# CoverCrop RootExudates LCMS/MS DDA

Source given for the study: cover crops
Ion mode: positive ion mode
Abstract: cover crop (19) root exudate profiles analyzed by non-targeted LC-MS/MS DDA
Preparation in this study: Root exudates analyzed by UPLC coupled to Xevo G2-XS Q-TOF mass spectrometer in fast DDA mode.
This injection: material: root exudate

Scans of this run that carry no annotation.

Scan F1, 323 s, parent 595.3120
#m/z (Th)	Intensity
84.0490	46
148.0613	36
215.9303	53
219.0569	53
267.0681	52
276.0864	32
297.1435	32
515.1614	51
536.9103	54
574.9819	100

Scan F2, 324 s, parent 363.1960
#m/z (Th)	Intensity
119.0682	73
137.1378	76
152.0889	80
205.0899	67
247.1370	76
281.1745	87
281.1892	100
305.1621	92
345.2210	90
346.2226	83

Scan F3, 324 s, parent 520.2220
#m/z (Th)	Intensity
184.0747	17
210.1911	22
318.2906	100
319.2995	25
394.1819	38
422.2321	18
457.2792	28
476.2411	32
476.2571	76
486.3078	28

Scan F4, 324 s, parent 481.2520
#m/z (Th)	Intensity
112.1110	100
112.1164	31
151.0882	29
169.0996	35
351.2057	35
361.1958	39
378.2219	44
423.2381	38
445.2682	38
463.2460	57

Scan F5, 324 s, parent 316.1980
#m/z (Th)	Intensity
132.0506	46
202.1634	65
243.1592	75
270.1794	61
271.0897	65
271.1077	73
275.1666	55
298.0217	56
298.2786	100
300.1711	49

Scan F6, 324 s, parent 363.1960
#m/z (Th)	Intensity
97.0460	23
133.1161	24
167.0076	44
199.0786	24
199.1129	100
281.1808	47
281.1970	37
305.1363	61
320.2691	40
327.2401	32

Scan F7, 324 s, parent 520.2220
#m/z (Th)	Intensity
116.0745	37
240.1049	22
318.2960	100
347.2309	20
351.1847	47
476.2628	41
476.2761	27
489.2572	29
499.2170	24
520.2233	90

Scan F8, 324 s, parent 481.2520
#m/z (Th)	Intensity
112.1102	58
112.1183	59
133.0867	57
168.1165	46
191.1469	65
225.1610	52
241.1987	80
266.1097	56
371.2074	100
423.2354	60

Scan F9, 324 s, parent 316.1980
#m/z (Th)	Intensity
107.0920	63
130.0662	50
215.1758	68
219.1449	83
235.1062	77
235.1579	89
258.1566	64
271.0855	63
275.1642	100
276.1602	50

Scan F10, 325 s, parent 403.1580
#m/z (Th)	Intensity
131.0951	21
159.0684	22
255.1031	24
263.1625	24
282.2484	25
367.2012	85
367.2179	100
368.2124	36
385.1839	24
396.3463	22

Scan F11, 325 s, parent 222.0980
#m/z (Th)	Intensity
79.0560	28
95.0870	20
98.0995	22
122.9438	28
123.0514	19
140.0477	27
141.0800	20
193.0901	36
207.1010	100
208.1329	34

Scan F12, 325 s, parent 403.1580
#m/z (Th)	Intensity
112.1115	16
224.1278	10
305.1164	11
309.1839	9
313.1681	11
321.1634	11
362.1376	10
367.2135	100
368.2163	36
386.2029	15

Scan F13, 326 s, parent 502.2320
#m/z (Th)	Intensity
111.0463	54
114.0929	54
208.1338	84
258.1936	63
266.1340	66
323.1929	54
379.1684	100
440.2315	56
466.7394	55
502.2301	75

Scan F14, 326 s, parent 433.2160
#m/z (Th)	Intensity
119.0927	94
139.0603	92
207.1422	83
220.1905	61
225.1715	80
253.1504	64
255.1231	94
273.1408	64
334.9948	100
416.3197	61

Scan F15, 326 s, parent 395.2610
#m/z (Th)	Intensity
133.0356	39
153.0586	31
172.9795	29
223.0641	33
254.1161	33
263.1287	38
313.1739	30
335.1118	41
349.2083	34
395.2656	100

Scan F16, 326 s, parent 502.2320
#m/z (Th)	Intensity
152.1062	51
205.0639	56
288.1418	45
300.1420	47
387.2638	55
420.1255	63
421.2587	53
443.1474	88
454.3510	100
473.3345	75

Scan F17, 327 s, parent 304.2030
#m/z (Th)	Intensity
95.0540	2
96.0473	2
106.0350	3
123.0543	13
137.0597	2
161.0974	2
173.0963	2
205.1347	100
206.1384	14
245.0538	2

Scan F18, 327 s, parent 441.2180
#m/z (Th)	Intensity
114.0965	31
117.0640	36
142.1210	43
289.1858	84
293.2301	28
360.0667	31
370.2672	43
409.1974	30
424.2296	100
424.3051	33

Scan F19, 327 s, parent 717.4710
#m/z (Th)	Intensity
294.1861	58
325.1435	68
407.1331	52
460.2011	36
490.3449	57
532.1983	38
603.2612	38
638.9549	39
685.7927	43
688.6763	100

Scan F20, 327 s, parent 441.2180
#m/z (Th)	Intensity
136.0601	42
159.0879	45
256.1883	89
289.1703	37
289.1816	87
344.2783	37
379.2697	38
410.2729	38
424.3074	35
441.2157	100

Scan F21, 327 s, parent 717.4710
#m/z (Th)	Intensity
291.1342	4
324.6557	6
348.1475	5
381.1817	5
421.1719	3
426.1898	4
502.1302	3
636.2475	3
664.2886	4
717.4811	100

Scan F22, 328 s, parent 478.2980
#m/z (Th)	Intensity
193.1273	82
207.0649	81
207.0732	67
378.1721	53
397.3145	73
432.2835	100
433.2826	54
457.2398	53
460.2941	61
462.2243	52

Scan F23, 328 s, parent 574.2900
#m/z (Th)	Intensity
151.1181	49
359.0715	37
359.1732	27
361.0781	28
397.2108	36
412.2244	38
444.2439	29
503.4768	100
556.1946	47
559.2411	29

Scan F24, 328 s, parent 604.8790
#m/z (Th)	Intensity
207.1579	14
262.1495	13
282.1650	25
317.1770	14
507.4854	12
541.3768	13
564.2661	16
573.7574	33
586.9158	12
604.8868	100

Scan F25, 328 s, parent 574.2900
#m/z (Th)	Intensity
240.1586	99
243.1382	60
290.1333	100
361.2436	81
370.2160	60
378.6557	71
389.1791	83
460.1876	56
476.3013	60
529.2463	56

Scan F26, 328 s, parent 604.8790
#m/z (Th)	Intensity
156.1061	63
233.1554	60
304.1639	48
438.2791	56
441.2474	52
444.2581	58
474.1993	49
477.1925	49
508.7737	79
556.7359	100

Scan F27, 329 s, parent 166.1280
#m/z (Th)	Intensity
55.0547	7
67.0555	7
69.0552	6
77.0398	6
79.0539	28
84.9601	100
97.0419	8
97.0926	8
122.0991	42
124.0929	8

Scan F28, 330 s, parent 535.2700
#m/z (Th)	Intensity
168.0472	56
184.0789	45
222.1567	50
392.2229	100
423.2109	52
437.2122	57
439.1010	41
473.2640	39
501.2715	48
517.3763	48

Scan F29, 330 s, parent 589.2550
#m/z (Th)	Intensity
133.0876	37
177.1152	37
402.1862	100
429.1938	54
453.2217	39
512.0153	65
524.2712	53
540.5156	37
569.3311	58
571.3048	44

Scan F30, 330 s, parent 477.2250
#m/z (Th)	Intensity
166.1243	36
171.1304	60
265.1180	100
303.1430	32
304.7662	57
328.1300	34
415.2125	37
419.2192	31
442.2220	41
460.2476	44
